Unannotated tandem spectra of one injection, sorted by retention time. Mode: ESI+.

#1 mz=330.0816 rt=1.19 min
120.045 95
148.038 861
149.040 65
153.040 48
166.049 999
167.050 48
194.041 76
249.068 68
265.065 85
267.073 57
293.055 590
294.059 150
311.065 232
312.068 104

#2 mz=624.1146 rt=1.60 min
331.954 11
393.972 21
413.977 13
415.972 13
455.988 18
475.994 24
477.990 39
540.007 105
541.010 12
558.017 35
622.029 999

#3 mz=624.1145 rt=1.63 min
331.954 11
393.970 18
413.978 15
415.972 13
455.986 18
475.995 21
477.989 36
540.006 110
541.008 13
558.017 37
622.029 999

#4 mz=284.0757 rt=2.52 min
120.044 202
148.039 999
149.039 102
153.042 37
166.049 617
194.044 40
239.084 43
267.076 173

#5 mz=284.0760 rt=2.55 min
120.044 210
120.082 46
135.033 63
148.038 999
149.042 63
166.050 441
211.083 98
223.084 117
239.080 127
240.086 59
267.076 433
268.076 57
268.132 92

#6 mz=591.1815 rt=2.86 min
355.092 115
361.083 224
379.093 545
380.097 206
397.103 499
398.108 135
403.093 219
411.121 284
421.105 291
429.131 482
453.130 261
573.172 257
574.174 112
591.183 999

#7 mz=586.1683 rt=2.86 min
117.055 58
162.055 80
180.065 172
234.075 112
252.087 277
270.097 999
271.099 134
299.066 459
300.070 118
317.078 838
318.080 107
397.104 92
429.131 58
586.166 132

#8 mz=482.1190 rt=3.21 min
120.043 49
120.084 34
136.040 39
148.038 577
149.039 58
166.049 999
167.053 56
281.062 42
299.062 129
317.080 75
464.113 82
482.123 71

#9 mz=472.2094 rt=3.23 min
86.099 47
102.055 47
120.080 57
124.075 41
138.089 63
182.086 51
236.127 44
243.132 52
281.093 50
299.101 857
300.104 180
317.113 999
318.114 251
335.124 70

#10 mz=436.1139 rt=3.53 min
136.043 10
229.154 11
344.101 11
372.098 51
373.101 11
400.093 999
401.096 252
402.098 27
418.104 750
419.106 214
420.116 31
436.113 220

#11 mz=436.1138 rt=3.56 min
120.078 14
356.101 19
372.098 49
398.073 27
399.100 52
400.093 999
401.096 253
402.099 35
416.089 16
417.107 27
418.104 647
419.108 133
420.105 26
436.115 177

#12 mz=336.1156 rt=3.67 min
185.054 82
198.059 89
274.079 193
278.075 66
292.089 104
301.101 63
302.073 92
303.084 126
304.087 90
306.064 146
316.112 63
320.088 165
321.094 253
336.115 999

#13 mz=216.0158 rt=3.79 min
137.016 323
138.022 44
165.011 506
166.019 999
167.021 51
168.017 46
216.015 151

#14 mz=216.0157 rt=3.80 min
134.046 38
137.015 262
165.011 515
166.018 999
167.023 40
216.016 279

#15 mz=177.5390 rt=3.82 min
93.057 140
96.044 62
108.039 61
109.049 62
110.059 53
120.046 103
121.051 90
124.040 68
134.047 107
137.016 661
138.054 207
165.011 509
166.019 999
168.015 141

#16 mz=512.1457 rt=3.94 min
173.133 16
180.098 26
476.125 939
477.125 285
478.133 55
479.129 15
491.118 14
494.137 999
495.138 330
496.140 65
512.147 309

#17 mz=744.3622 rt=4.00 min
121.087 16
124.075 59
180.101 999
181.105 131
303.170 736
304.175 131
305.113 18
317.113 149
318.115 29
442.195 62
443.201 18
607.268 18
740.895 22
744.367 22

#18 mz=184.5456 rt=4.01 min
93.045 38
110.059 45
125.045 41
134.047 103
136.038 276
137.015 382
138.054 535
139.055 54
152.070 59
154.048 83
165.012 374
166.018 999
167.024 50
168.015 93

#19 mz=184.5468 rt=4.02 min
110.058 57
122.057 69
133.039 68
134.046 115
136.040 221
137.016 556
138.018 72
138.054 515
139.054 68
152.072 53
154.053 120
165.012 463
166.018 999

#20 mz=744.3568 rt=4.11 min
124.076 111
180.101 999
181.103 131
301.154 51
303.170 722
304.172 109
317.113 109
442.197 77
443.202 53

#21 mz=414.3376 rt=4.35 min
290.099 52
396.324 202
397.343 55
414.339 999

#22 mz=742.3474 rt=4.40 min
148.074 67
273.160 96
327.097 132
452.185 99
453.188 53
493.176 46
494.191 504
495.198 329
496.200 117
545.246 58
617.255 101
618.262 97
724.331 58
742.344 999

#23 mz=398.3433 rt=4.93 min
98.097 8
115.959 9
229.131 8
290.158 9
398.342 999

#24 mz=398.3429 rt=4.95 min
98.093 15
115.959 24
229.131 25
230.137 20
290.154 15
379.094 14
398.342 999

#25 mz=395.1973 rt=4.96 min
107.049 585
229.132 554
289.155 999
290.158 278

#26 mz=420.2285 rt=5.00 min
130.064 148
166.085 190
167.090 25
180.100 69
235.124 22
280.121 36
294.136 30
295.145 999
296.146 243
343.166 28
385.089 34
403.090 37
404.100 24

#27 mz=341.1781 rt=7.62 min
211.064 51
241.076 68
251.095 65
341.179 999

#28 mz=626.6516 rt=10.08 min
190.903 93
415.979 37
456.993 45
477.995 45
478.989 51
540.005 61
541.008 133
542.009 91
559.020 97
560.022 34
622.027 44
623.031 999
624.033 694
625.041 91

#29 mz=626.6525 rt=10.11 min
190.903 77
393.970 40
456.990 56
477.995 62
478.997 75
540.006 70
541.009 191
542.011 58
559.016 81
560.023 51
622.026 47
623.031 999
624.032 744
625.038 117

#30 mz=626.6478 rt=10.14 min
190.902 91
289.943 59
351.961 42
456.992 41
476.999 53
478.992 56
541.013 184
542.008 81
559.021 103
560.022 46
622.026 81
623.032 999
624.035 841
625.036 97

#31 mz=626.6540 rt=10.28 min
190.901 71
393.971 36
456.991 49
476.999 34
477.990 35
478.996 39
540.007 44
541.009 149
542.009 71
559.018 62
622.031 40
623.032 999
624.035 767
625.036 102

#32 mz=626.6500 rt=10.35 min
190.902 45
416.976 40
456.991 41
477.987 44
478.991 60
540.011 44
541.010 143
542.016 73
559.021 77
560.018 43
622.026 40
623.031 999
624.035 695
625.037 87

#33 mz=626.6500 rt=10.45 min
190.898 39
393.970 37
456.989 39
476.991 35
477.995 46
478.996 74
540.005 41
541.010 106
542.013 74
559.022 49
622.029 52
623.032 999
624.034 734
625.036 86

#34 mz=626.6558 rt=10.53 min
190.904 40
456.990 34
475.995 30
476.996 40
477.993 32
478.985 48
541.010 123
542.010 68
559.019 63
560.017 32
622.026 50
623.032 999
624.034 710
625.033 70

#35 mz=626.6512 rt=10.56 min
190.899 56
393.971 31
457.000 51
477.994 41
478.994 53
479.997 31
540.007 36
541.009 143
542.008 81
559.018 50
622.029 54
623.033 999
624.035 652
625.037 89

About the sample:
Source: Homo sapiens
Instrument: impact
Sample: treatment: surgery (ileocolonic resection or colectomy); material: feces; clinical group: Crohn's disease
Dataset: SEED Grants - IBD Fecal
Accession: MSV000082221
